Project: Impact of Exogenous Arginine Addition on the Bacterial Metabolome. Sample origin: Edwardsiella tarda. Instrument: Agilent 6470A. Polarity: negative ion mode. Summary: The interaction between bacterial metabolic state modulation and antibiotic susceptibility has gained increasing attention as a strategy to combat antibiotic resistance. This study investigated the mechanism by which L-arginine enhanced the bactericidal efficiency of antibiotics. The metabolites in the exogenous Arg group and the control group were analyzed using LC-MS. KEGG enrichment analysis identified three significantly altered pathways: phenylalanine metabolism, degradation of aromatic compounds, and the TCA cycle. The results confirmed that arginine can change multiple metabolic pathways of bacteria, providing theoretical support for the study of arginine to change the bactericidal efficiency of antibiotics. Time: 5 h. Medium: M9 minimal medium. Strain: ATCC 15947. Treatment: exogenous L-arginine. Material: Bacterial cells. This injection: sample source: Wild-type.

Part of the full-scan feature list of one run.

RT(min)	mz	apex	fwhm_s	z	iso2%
6.21	365.004	2.9e6	45	-	-
6.21	327.006	2.6e6	41	-	-
6.21	246.981	2.3e6	11	-	-
6.21	207.967	1.6e6	95	-	-
6.21	417.036	1.4e6	41	-	-
6.21	460.106	1.3e6	4	-	-
6.21	411.046	1.1e6	22	-	-
6.21	361.029	1.1e6	42	-	-
6.21	356.980	8.2e5	5	-	-
6.21	301.028	8.1e5	10	-	-
6.21	368.981	7.1e5	4	-	-
6.21	226.965	7.1e5	10	-	-
6.21	357.035	7.0e5	3	-	-
6.22	199.097	2.7e6	4	-	-
6.22	184.915	2.2e6	86	-	-
6.22	267.085	1.5e6	3	-	-
6.23	273.170	1.9e6	4	-	-
6.23	209.094	1.3e6	3	-	-
6.23	173.117	1.1e6	2	-	-
6.23	413.041	1.1e6	28	-	-
6.23	328.903	1.0e6	80	-	-
6.23	555.028	7.9e5	11	-	-
6.24	433.047	1.8e6	27	-	-
6.24	473.024	1.4e6	60	-	-
6.24	553.012	8.3e5	7	-	-
6.24	164.926	7.8e5	10	-	-
6.24	396.890	7.3e5	15	-	-
6.25	278.987	3.0e6	13	-	-
6.25	290.987	2.2e6	41	-	-
6.25	443.052	8.4e5	10	-	-
6.26	344.997	3.1e6	33	-	-
6.26	316.986	2.4e6	42	-	-
6.26	343.019	2.2e6	47	-	-
6.26	350.012	1.9e6	4	-	-
6.26	398.989	1.7e6	48	-	-
6.26	304.007	1.5e6	3	-	-
6.26	336.033	1.4e6	3	-	-
6.26	325.029	1.0e6	47	-	-
6.27	447.027	3.2e6	36	-	-
6.27	292.985	2.4e6	45	-	-
6.27	406.020	8.5e5	16	-	-
6.28	312.973	2.6e6	4	-	-
6.28	307.018	1.8e6	30	-	-
6.28	270.981	1.7e6	32	-	-
6.28	375.026	1.4e6	50	-	-
6.28	260.979	1.2e6	18	-	-
6.28	252.073	1.0e6	4	-	-
6.29	399.026	2.1e6	38	-	-
6.29	408.140	1.5e6	2	-	-
6.29	305.098	1.5e6	3	-	-
6.29	389.023	1.5e6	42	-	-
6.29	457.030	1.4e6	55	-	-
6.29	339.024	1.2e6	39	-	-
6.29	296.981	9.5e5	7	-	-
6.30	266.986	2.6e6	32	-	-
6.30	350.988	2.4e6	42	-	-
6.30	147.044	2.2e6	4	-	-
6.30	322.977	1.2e6	16	-	-
6.30	402.983	1.2e6	51	-	-
6.30	539.034	9.4e5	42	-	-
6.31	289.069	1.2e6	3	-	-
6.31	381.035	1.2e6	35	-	-
6.31	493.049	9.9e5	32	-	-
6.32	319.018	2.1e6	34	-	-
6.32	379.020	2.0e6	44	-	-
6.32	342.982	2.0e6	29	-	-
6.32	214.144	1.3e6	2	-	-
6.32	407.033	1.1e6	53	-	-
6.32	113.007	7.9e5	24	-	-
6.33	325.009	3.0e6	36	-	-
6.33	375.007	2.4e6	51	-	-
6.33	392.998	2.3e6	48	-	-
6.33	446.989	1.3e6	57	-	-
6.33	267.121	1.3e6	3	-	-
6.33	449.043	1.1e6	38	-	-
6.33	439.039	1.0e6	40	-	-
6.33	383.032	1.0e6	41	-	-
6.33	455.034	9.4e5	63	-	-
6.33	475.039	9.1e5	24	-	-
6.34	332.998	3.3e6	46	-	-
6.34	346.994	3.1e6	35	-	-
6.34	380.998	2.6e6	55	-	-
6.34	479.033	2.3e6	32	-	-
6.34	427.020	2.2e6	39	-	-
6.34	485.024	2.0e6	45	-	-
6.34	468.992	2.0e6	50	-	-
6.34	425.005	1.9e6	53	-	-
6.34	467.033	1.8e6	35	-	-
6.34	513.018	1.8e6	47	-	-
6.34	545.025	1.5e6	36	-	-
6.34	330.982	1.5e6	38	-	-
6.34	525.018	1.5e6	48	-	-
6.34	527.034	1.3e6	38	-	-
6.34	293.022	1.2e6	36	-	-
6.34	433.030	1.1e6	66	-	-
6.34	404.980	1.0e6	45	-	-
6.34	415.056	9.0e5	20	-	-
6.34	465.035	8.6e5	33	-	-
6.35	322.994	3.2e6	41	-	-
6.35	413.004	3.1e6	47	-	-
6.35	338.988	3.0e6	37	-	-
6.35	451.039	2.9e6	29	-	-
6.35	363.007	2.9e6	53	-	-
6.35	439.001	2.9e6	47	-	-
6.35	397.010	2.8e6	46	-	-
6.35	497.024	2.8e6	32	-	-
6.35	501.036	2.6e6	30	-	-
6.35	435.026	2.5e6	33	-	-
6.35	481.012	2.4e6	42	-	-
6.35	258.981	2.0e6	24	-	-
6.35	431.032	1.8e6	35	-	-
6.35	451.020	1.8e6	66	-	-
6.35	499.002	1.7e6	43	-	-
6.35	459.027	1.7e6	41	-	-
6.35	442.995	1.7e6	47	-	-
6.35	475.001	1.4e6	55	-	-
6.35	423.027	1.4e6	59	-	-
6.35	476.998	1.3e6	58	-	-
6.35	499.040	1.2e6	34	-	-
6.35	509.043	1.1e6	33	-	-
6.35	523.021	1.1e6	62	-	-
6.35	559.041	1.1e6	21	-	-
6.35	541.011	1.0e6	56	-	-
6.35	502.995	1.0e6	44	-	-
6.35	473.043	9.8e5	23	-	-
6.35	595.020	9.6e5	29	-	-
6.35	390.983	9.3e5	18	-	-
6.36	417.016	3.1e6	38	-	-
6.36	453.017	3.0e6	40	-	-
6.36	406.995	3.0e6	41	-	-
6.36	337.009	2.9e6	40	-	-
6.36	408.991	2.9e6	42	-	-
6.36	403.001	2.8e6	43	-	-
6.36	197.019	2.8e6	4	-	-
6.36	449.023	2.8e6	36	-	-
6.36	416.999	2.8e6	58	-	-
6.36	471.007	2.7e6	43	-	-
6.36	428.998	2.4e6	56	-	-
6.36	324.218	2.3e6	5	-	-
6.36	345.016	2.3e6	48	-	-
6.36	500.999	2.3e6	42	-	-
6.36	529.030	2.2e6	35	-	-
6.36	463.002	2.2e6	44	-	-
6.36	446.138	2.1e6	4	-	-
6.36	477.017	2.1e6	44	-	-
6.36	166.050	2.1e6	5	-	-
6.36	357.016	2.1e6	39	-	-
6.36	503.014	2.0e6	38	-	-
6.36	483.045	2.0e6	26	-	-
6.36	362.988	2.0e6	45	-	-
6.36	493.011	1.8e6	50	-	-
6.36	404.998	1.8e6	54	-	-
6.36	461.024	1.7e6	48	-	-
6.36	481.029	1.7e6	37	-	-
6.36	441.018	1.7e6	61	-	-
6.36	511.039	1.7e6	30	-	-
6.36	436.970	1.7e6	2	-	-
6.36	434.989	1.7e6	52	-	-
6.36	531.008	1.6e6	43	-	-
6.36	225.149	1.6e6	3	-	-
6.36	257.175	1.6e6	4	-	-
6.36	461.043	1.6e6	30	-	-
6.36	517.030	1.5e6	41	-	-
6.36	193.090	1.5e6	3	-	-
6.36	489.017	1.4e6	46	-	-
6.36	507.027	1.3e6	51	-	-
6.36	515.050	1.3e6	30	-	-
6.36	443.033	1.1e6	57	-	-
6.36	543.047	1.1e6	29	-	-
6.36	465.053	1.1e6	27	-	-
6.36	577.031	1.1e6	33	-	-
6.36	521.043	7.2e5	11	-	-
6.37	355.000	2.9e6	44	-	-
6.37	382.995	2.8e6	45	-	-
6.37	343.000	2.7e6	46	-	-
6.37	393.017	2.5e6	52	-	-
6.37	443.014	2.2e6	52	-	-
6.37	359.013	2.1e6	46	-	-
6.37	437.004	1.9e6	56	-	-
6.37	369.016	1.8e6	41	-	-
6.37	420.992	1.8e6	48	-	-
6.37	464.998	1.8e6	53	-	-
6.37	425.024	1.7e6	56	-	-
6.37	300.134	1.7e6	4	-	-
6.37	410.989	1.4e6	47	-	-
6.37	482.974	1.3e6	3	-	-
6.37	563.013	1.2e6	39	-	-
6.37	543.008	1.1e6	49	-	-
6.37	501.017	9.7e5	38	-	-
6.37	414.983	8.4e5	56	-	-
6.37	373.029	8.1e5	26	-	-
6.38	411.008	2.7e6	56	-	-
6.38	387.008	2.1e6	70	-	-
6.38	391.020	1.7e6	53	-	-
6.38	282.981	1.6e6	37	-	-
6.38	463.160	1.5e6	4	-	-
6.38	469.011	1.4e6	67	-	-
6.38	409.029	1.4e6	44	-	-
6.38	421.029	1.2e6	48	-	-
6.38	378.983	8.8e5	46	-	-
6.38	521.024	8.6e5	48	-	-
6.39	312.991	2.5e6	45	-	-
6.39	183.138	1.9e6	4	-	-
6.39	249.110	1.9e6	4	-	-
6.39	457.011	1.7e6	54	-	-
6.39	424.010	8.3e5	15	-	-
6.40	269.139	3.3e6	5	-	-
6.40	304.212	2.5e6	5	-	-
6.40	360.992	2.2e6	44	-	-
6.40	272.187	1.0e6	2	-	-
6.40	134.046	7.1e5	4	-	-
6.41	357.093	2.6e6	4	-	-
6.41	243.100	2.1e6	4	-	-
6.41	344.979	1.5e6	13	-	-
6.41	401.023	1.5e6	58	-	-
6.41	311.087	1.4e6	2	-	-
6.41	503.945	1.4e6	4	-	-
6.41	425.080	1.2e6	2	-	-
6.41	460.986	7.8e5	36	-	-
6.41	211.917	7.0e5	34	-	-
6.42	409.011	2.2e6	61	-	-
6.42	475.021	1.9e6	50	-	-
6.42	491.033	1.3e6	37	-	-
6.42	180.988	1.0e6	5	-	-
6.42	470.988	9.8e5	50	-	-
6.42	453.036	8.3e5	17	-	-
6.43	519.026	2.8e6	34	-	-
6.43	447.008	2.3e6	51	-	-
6.43	466.995	2.0e6	51	-	-
6.43	533.042	1.7e6	33	-	-
6.43	491.015	1.6e6	55	-	-
6.43	380.139	1.6e6	4	-	-
6.43	511.002	1.3e6	45	-	-
6.43	512.998	1.3e6	48	-	-
6.43	463.039	1.2e6	35	-	-
6.43	233.115	1.2e6	3	-	-
6.43	541.031	1.2e6	38	-	-
6.43	471.027	1.2e6	55	-	-
6.43	497.059	9.3e5	7	-	-
6.43	357.921	6.9e5	55	-	-
6.44	274.976	2.8e6	6	-	-
6.44	217.047	2.4e6	4	-	-
6.44	376.985	2.3e6	41	-	-
6.44	439.020	1.7e6	53	-	-
6.44	287.186	1.5e6	3	-	-
6.44	389.119	1.2e6	2	-	-
6.44	549.037	9.9e5	32	-	-
6.44	484.986	7.3e5	35	-	-
6.45	427.002	2.1e6	63	-	-
6.45	506.196	2.0e6	4	-	-
6.45	372.991	1.8e6	48	-	-
6.45	410.221	1.5e6	4	-	-
6.45	550.994	9.3e5	38	-	-
6.45	296.979	9.1e5	11	-	-
6.45	260.916	7.1e5	53	-	-
6.46	435.007	3.2e6	41	-	-
6.46	370.994	3.0e6	41	-	-
6.46	430.995	2.2e6	48	-	-
6.46	396.992	2.0e6	60	-	-
6.46	495.008	1.9e6	44	-	-
6.46	459.008	1.8e6	51	-	-
6.46	456.992	1.8e6	44	-	-
6.46	436.986	1.6e6	49	-	-
6.46	444.992	1.4e6	61	-	-
6.46	480.992	1.4e6	50	-	-
6.46	328.986	1.3e6	54	-	-
6.46	366.983	1.3e6	47	-	-
6.46	364.985	1.3e6	69	-	-
6.46	553.011	1.2e6	31	-	-
6.46	329.233	1.1e6	7	-	-
6.46	356.979	1.1e6	21	-	-
6.46	505.031	1.0e6	53	-	-
6.46	495.045	9.7e5	31	-	-
6.46	434.013	9.2e5	5	-	-
6.46	334.906	8.1e5	106	-	-
6.46	525.055	8.0e5	9	-	-
6.47	473.004	3.2e6	42	-	-
6.47	505.011	3.1e6	38	-	-
6.47	515.014	2.9e6	38	-	-
6.47	445.011	2.7e6	47	-	-
6.47	415.001	2.7e6	47	-	-
6.47	431.170	2.5e6	4	-	-
6.47	394.994	2.4e6	48	-	-
6.47	547.021	2.2e6	38	-	-
6.47	254.176	2.1e6	4	-	-
6.47	429.017	2.0e6	50	-	-
6.47	461.005	2.0e6	53	-	-
6.47	419.013	2.0e6	51	-	-
6.47	432.992	1.9e6	45	-	-
6.47	488.998	1.9e6	36	-	-
6.47	407.013	1.9e6	50	-	-
6.47	527.014	1.8e6	38	-	-
6.47	509.023	1.7e6	40	-	-
6.47	535.021	1.6e6	36	-	-
6.47	458.989	1.6e6	53	-	-
6.47	434.219	1.6e6	4	-	-
6.47	521.005	1.6e6	46	-	-
6.47	497.005	1.4e6	60	-	-
6.47	426.982	1.4e6	43	-	-
6.47	478.995	1.3e6	58	-	-
6.47	454.995	1.3e6	59	-	-
6.47	493.030	1.3e6	59	-	-
6.47	515.262	1.3e6	8	-	-
6.47	334.977	1.2e6	17	-	-
6.47	557.025	1.2e6	37	-	-
6.47	567.028	1.2e6	36	-	-
6.47	575.014	1.0e6	30	-	-
6.47	539.014	9.5e5	41	-	-
6.47	371.900	8.9e5	30	-	-
6.47	390.982	8.4e5	28	-	-
6.47	380.979	8.2e5	23	-	-
6.47	518.989	8.0e5	37	-	-
6.47	528.992	7.1e5	31	-	-
6.47	129.054	7.0e5	7	-	-
6.48	467.013	2.5e6	41	-	-
6.48	341.985	2.3e6	4	-	-
6.48	341.061	2.0e6	4	-	-
6.48	479.014	1.7e6	52	-	-
6.48	559.022	1.1e6	41	-	-
6.48	409.048	9.2e5	3	-	-
6.48	252.903	8.5e5	37	-	-
6.48	503.033	7.7e5	23	-	-
6.49	188.951	1.5e6	4	-	-
6.49	179.107	1.3e6	2	-	-
6.49	436.210	1.3e6	6	-	-
6.49	190.948	1.1e6	2	-	-
6.50	516.992	8.7e5	32	-	-
6.50	416.979	6.7e5	28	-	-
6.50	219.004	6.4e5	2	-	-
6.51	499.020	1.8e6	39	-	-
6.51	424.986	1.4e6	41	-	-
6.51	513.036	1.1e6	39	-	-
6.51	487.002	1.1e6	64	-	-
6.51	593.046	8.8e5	28	-	-
6.51	438.982	7.5e5	11	-	-
6.51	571.041	7.1e5	5	-	-
6.52	565.011	1.6e6	42	-	-
6.52	579.028	1.5e6	37	-	-
6.52	517.010	1.4e6	44	-	-
6.52	511.020	1.3e6	58	-	-
6.52	597.018	1.3e6	42	-	-
6.52	319.113	9.9e5	3	-	-
6.52	219.951	8.6e5	34	-	-
6.52	524.998	8.2e5	39	-	-
6.52	112.988	7.2e5	5	-	-
6.52	134.046	7.1e5	117	-	-
6.52	497.059	6.4e5	7	-	-
6.53	523.039	8.0e5	23	-	-
6.53	140.985	7.0e5	76	-	-
6.54	448.986	1.3e6	51	-	-
6.54	482.252	1.1e6	16	-	-
6.54	422.989	1.1e6	53	-	-
6.54	249.076	1.0e6	3	-	-
6.54	557.005	7.8e5	33	-	-
6.55	177.091	2.3e6	4	-	-
6.55	551.034	2.2e6	35	-	-
6.55	533.005	1.9e6	47	-	-
6.55	490.995	1.6e6	50	-	-
6.55	392.980	1.5e6	16	-	-
6.55	552.255	1.5e6	4	-	-
6.55	561.038	1.4e6	35	-	-
6.55	400.985	1.4e6	50	-	-
6.55	388.985	1.4e6	51	-	-
6.55	395.267	9.9e5	2	-	-
6.55	525.036	8.0e5	22	-	-
6.55	135.044	7.9e5	3	-	-
6.55	591.029	7.7e5	26	-	-
6.55	581.004	6.8e5	13	-	-
6.56	452.998	2.3e6	45	-	-
6.56	438.226	2.1e6	5	-	-
6.56	611.036	1.2e6	34	-	-
6.56	298.976	1.1e6	22	-	-
6.56	463.160	1.1e6	2	-	-
6.56	545.044	7.8e5	25	-	-
6.56	561.017	7.0e5	32	-	-
6.56	486.982	6.7e5	29	-	-
6.57	213.149	3.0e6	4	-	-
6.57	362.970	2.0e6	5	-	-
6.57	223.028	2.0e6	10	-	-
6.57	585.018	9.0e5	31	-	-
6.57	308.978	6.7e5	8	-	-
6.57	320.890	6.4e5	61	-	-
6.57	625.053	6.3e5	19	-	-
6.57	130.991	5.9e5	32	-	-
6.58	583.041	1.4e6	32	-	-
6.58	531.027	1.4e6	41	-	-
6.58	396.891	8.7e5	56	-	-
6.59	256.191	2.5e6	4	-	-
6.59	239.059	2.2e6	11	-	-
6.59	485.004	1.8e6	51	-	-
6.59	569.024	1.7e6	34	-	-
6.59	509.005	1.3e6	60	-	-
6.59	104.953	9.6e5	90	-	-
6.59	547.059	9.1e5	27	-	-
6.59	607.021	6.6e5	5	-	-
6.60	223.133	2.4e6	4	-	-
6.60	537.017	2.4e6	35	-	-
6.60	531.270	1.7e6	23	-	-
6.60	507.008	1.3e6	56	-	-
6.60	412.986	1.3e6	57	-	-
